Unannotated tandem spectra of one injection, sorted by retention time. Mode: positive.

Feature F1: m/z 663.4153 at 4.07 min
335.222=12;337.236=18;351.212=17;353.199=50;369.199=36
371.211=100;372.210=14;647.418=12;649.438=18;663.413=35

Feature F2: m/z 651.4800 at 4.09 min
335.220=11;336.225=3;337.105=13;337.235=100;338.107=3
338.238=19;339.241=2

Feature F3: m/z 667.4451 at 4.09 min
335.192=14;337.241=11;353.200=52;369.195=20;371.211=100
372.213=21;649.428=12;664.416=8;665.428=40;667.446=53

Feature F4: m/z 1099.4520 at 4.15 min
453.156=2;859.373=4;919.401=5;961.976=2;979.419=3
1039.437=7;1040.430=3;1096.555=3;1097.495=2;1099.456=100

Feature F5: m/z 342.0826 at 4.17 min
105.029=96;149.057=92;150.059=9;163.074=15;239.001=15
265.013=15;283.026=100;284.029=14;285.026=12;342.083=12

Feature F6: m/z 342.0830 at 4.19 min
105.029=67;106.032=9;149.057=100;163.074=11;238.997=14
265.016=15;283.026=82;284.029=9;285.027=12;342.083=18

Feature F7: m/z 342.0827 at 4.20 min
105.029=82;149.057=88;163.073=13;238.999=16;265.013=17
283.024=100;284.031=12;285.027=11;340.114=11;342.081=12

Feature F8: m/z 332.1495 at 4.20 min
105.030=10;149.057=100;150.059=8;160.988=2;215.022=2
269.266=4

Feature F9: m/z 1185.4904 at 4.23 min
365.206=1;563.317=1;885.394=1;1065.452=4;1066.453=1
1125.470=8;1126.474=2;1127.480=2;1175.913=1;1185.489=100

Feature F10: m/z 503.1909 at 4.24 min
105.030=3;149.057=100;150.061=10;193.083=15;194.088=3
293.102=9;294.107=3;337.127=11;501.279=3;501.312=3

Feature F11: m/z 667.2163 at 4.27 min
233.078=5;337.105=100;337.233=3;338.108=18;339.251=8
353.101=11;354.101=5;373.228=4;391.238=3;665.423=3

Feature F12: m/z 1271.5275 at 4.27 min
590.330=1;1091.474=1;1092.476=1;1151.488=5;1153.481=2
1211.501=8;1212.504=4;1213.520=3;1214.509=2;1271.527=100

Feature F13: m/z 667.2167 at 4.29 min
233.078=4;335.219=4;337.105=100;337.237=4;338.109=23
351.222=4;353.098=11;354.105=5;665.353=3;665.388=4

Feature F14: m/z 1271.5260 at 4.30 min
1091.461=2;1093.503=1;1151.428=1;1151.483=3;1152.498=2
1211.512=5;1212.514=4;1213.531=2;1267.578=1;1271.526=100

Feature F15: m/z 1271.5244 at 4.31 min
529.303=1;644.239=1;1091.472=2;1151.490=3;1152.491=2
1211.504=6;1212.515=6;1215.533=1;1267.565=2;1271.529=100

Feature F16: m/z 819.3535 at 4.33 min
335.167=7;353.165=5;503.334=5;507.318=8;583.290=5
699.308=6;759.330=20;760.333=6;817.446=6;819.355=100

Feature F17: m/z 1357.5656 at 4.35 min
796.406=1;1177.504=2;1178.495=2;1237.510=3;1238.545=1
1297.553=4;1298.545=3;1299.535=1;1354.583=1;1357.566=100

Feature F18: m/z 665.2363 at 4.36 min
333.205=4;334.201=3;335.126=2;337.105=68;338.109=17
351.120=100;352.124=28;663.437=3

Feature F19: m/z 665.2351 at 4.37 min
333.203=14;334.206=8;337.105=70;338.106=11;351.121=100
352.123=26;662.383=5;663.304=4;663.342=4;663.433=12

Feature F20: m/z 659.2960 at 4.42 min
337.101=13;338.107=7;339.183=3;345.180=100;346.183=23
347.187=2;365.137=4;656.368=3;657.057=3;657.360=4

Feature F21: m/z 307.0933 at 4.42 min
111.076=9;133.097=14;163.068=57;240.111=11;273.200=11
283.165=11;293.178=14;296.288=10;305.156=25;307.097=100

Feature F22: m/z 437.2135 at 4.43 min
145.095=7;147.123=8;149.056=8;261.228=7;293.210=7
405.160=10;434.310=8;434.760=10;435.279=33;437.216=100

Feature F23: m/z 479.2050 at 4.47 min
121.097=2;209.146=2;247.167=2;287.161=2;308.226=2
345.205=3;458.335=2;477.174=2;477.314=8;479.204=100

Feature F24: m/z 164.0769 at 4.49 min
105.029=100;106.033=9;164.077=32

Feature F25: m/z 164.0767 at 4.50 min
91.048=3;105.029=100;106.032=14;164.077=33

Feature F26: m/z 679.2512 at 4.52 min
177.109=7;335.223=7;337.104=100;338.108=27;339.108=6
365.136=86;366.142=21;367.145=5;676.397=10;677.422=6

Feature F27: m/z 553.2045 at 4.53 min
133.084=3;149.056=3;261.112=2;333.096=8;549.809=2
550.639=2;551.320=12;551.575=7;551.658=6;553.205=100

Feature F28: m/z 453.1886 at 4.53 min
97.061=2;160.051=2;217.107=4;269.152=2;277.213=3
356.156=2;435.310=3;451.169=2;451.305=8;453.189=100

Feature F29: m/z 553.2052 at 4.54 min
133.083=3;177.109=4;333.095=3;388.303=4;431.166=5
549.985=3;551.320=14;551.567=2;551.660=7;553.205=100

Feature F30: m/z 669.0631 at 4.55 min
89.054=8;133.084=6;144.075=5;177.110=7;221.138=5
254.143=5;666.721=9;667.063=15;667.405=15;669.060=100

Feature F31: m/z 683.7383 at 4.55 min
89.055=9;337.106=10;338.108=11;365.136=18;366.142=18
680.473=12;681.401=13;681.739=18;682.074=15;683.736=100

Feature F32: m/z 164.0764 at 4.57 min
105.029=100;106.033=11;164.076=37

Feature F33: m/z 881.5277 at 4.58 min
89.054=2;133.084=4;166.088=1;177.111=3;291.232=2
848.518=1;878.517=3;879.043=10;879.549=9;881.526=100

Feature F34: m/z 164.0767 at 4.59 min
105.029=100;106.032=11;164.077=38

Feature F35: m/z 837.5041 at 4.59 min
89.055=2;133.083=5;177.109=4;221.137=2;291.232=2
804.494=2;834.495=3;835.015=13;835.522=13;837.499=100

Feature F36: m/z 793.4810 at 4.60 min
89.055=4;133.082=8;177.111=6;247.204=3;265.164=3
291.231=4;790.466=5;790.990=10;791.491=11;793.474=100

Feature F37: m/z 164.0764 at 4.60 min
105.029=100;106.033=13;164.077=28

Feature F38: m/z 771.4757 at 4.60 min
89.055=42;133.083=81;177.111=57;221.136=40;243.151=27
247.203=30;291.231=42;768.452=49;768.980=100;769.482=94

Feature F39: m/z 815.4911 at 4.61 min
89.055=3;133.083=7;166.089=2;177.109=4;221.137=3
291.231=3;812.478=4;813.005=12;813.510=13;815.486=100

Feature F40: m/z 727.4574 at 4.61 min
89.055=46;133.083=100;177.111=72;199.124=39;221.138=57
243.151=39;291.231=43;724.427=42;724.954=93;725.456=76

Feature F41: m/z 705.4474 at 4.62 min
133.083=2;365.136=100;366.139=18

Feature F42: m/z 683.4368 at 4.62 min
89.055=54;133.083=100;177.111=86;199.125=34;221.137=63
243.151=39;265.165=32;291.232=47;680.400=34;680.912=31

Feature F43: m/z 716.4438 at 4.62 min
89.055=56;133.082=100;177.110=61;188.101=48;232.129=45
254.142=40;291.232=58;713.411=37;713.913=37;716.442=52

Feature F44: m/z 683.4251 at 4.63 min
89.055=58;133.083=95;177.111=100;199.124=36;221.137=61
243.151=43;291.231=48;680.399=27;680.927=92;681.431=72

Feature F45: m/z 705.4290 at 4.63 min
89.055=5;133.083=8;177.110=7;221.139=4;365.136=45
366.140=9;702.409=3;702.938=7;703.446=7;705.422=100

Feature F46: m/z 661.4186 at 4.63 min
89.054=56;133.083=78;177.111=100;199.124=33;221.138=54
243.152=32;265.165=32;291.232=40;658.914=64;659.418=52

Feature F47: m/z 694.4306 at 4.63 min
89.055=66;133.083=100;166.089=47;177.109=75;188.102=40
210.115=43;247.206=45;254.143=40;291.233=59;691.395=47

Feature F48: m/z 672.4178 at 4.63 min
89.055=56;133.083=100;166.089=47;177.110=54;188.102=38
232.128=46;254.142=52;291.231=53;669.386=38;672.419=48

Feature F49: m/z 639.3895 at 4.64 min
89.055=4;133.083=7;155.097=2;177.110=5;221.137=3
291.233=3;636.376=3;636.901=5;637.403=4;639.383=100

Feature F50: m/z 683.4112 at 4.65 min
89.054=4;133.082=4;166.088=2;177.112=5;221.138=2
291.231=2;680.402=3;680.929=8;681.432=6;683.408=100

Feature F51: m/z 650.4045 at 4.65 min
89.055=99;133.083=100;144.075=58;166.088=81;177.111=69
210.115=58;232.129=57;254.142=60;291.230=61;647.370=94

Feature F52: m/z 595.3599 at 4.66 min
89.054=3;133.082=6;155.097=3;177.111=5;221.136=3
291.231=3;592.348=3;592.877=4;593.379=4;595.356=100

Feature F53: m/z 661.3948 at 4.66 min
89.054=5;133.083=6;155.097=3;177.111=5;199.124=3
291.229=4;658.384=2;658.913=8;659.416=7;661.395=100

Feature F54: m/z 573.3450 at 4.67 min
89.055=4;133.083=7;155.097=3;177.110=5;199.124=3
221.139=3;570.334=4;570.861=4;571.362=3;573.343=100

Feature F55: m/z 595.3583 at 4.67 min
89.054=3;133.083=6;177.111=4;199.123=2;221.140=2
291.230=2;592.350=4;592.872=3;593.374=4;595.357=100

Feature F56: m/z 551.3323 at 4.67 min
89.055=5;133.083=7;155.097=3;177.110=5;221.137=4
247.206=3;291.231=3;548.322=5;548.830=3;551.330=100

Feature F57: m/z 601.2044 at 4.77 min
133.082=2;177.112=1;221.141=1;233.078=2;381.095=6
382.098=2;479.166=3;583.436=2;599.363=2;601.204=100

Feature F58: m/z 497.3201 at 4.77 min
85.097=3;89.055=6;133.083=11;155.097=2;177.112=5
327.205=3;494.310=3;495.316=2;495.377=4;497.320=100

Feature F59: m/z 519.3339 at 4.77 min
133.082=2;517.372=100;519.333=50

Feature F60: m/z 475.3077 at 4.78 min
89.055=2;473.345=100;475.307=43

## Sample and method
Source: Homo sapiens
Mass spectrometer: maXis
Material: skin
Clinical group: healthy
Study: DrugMetabolism
MassIVE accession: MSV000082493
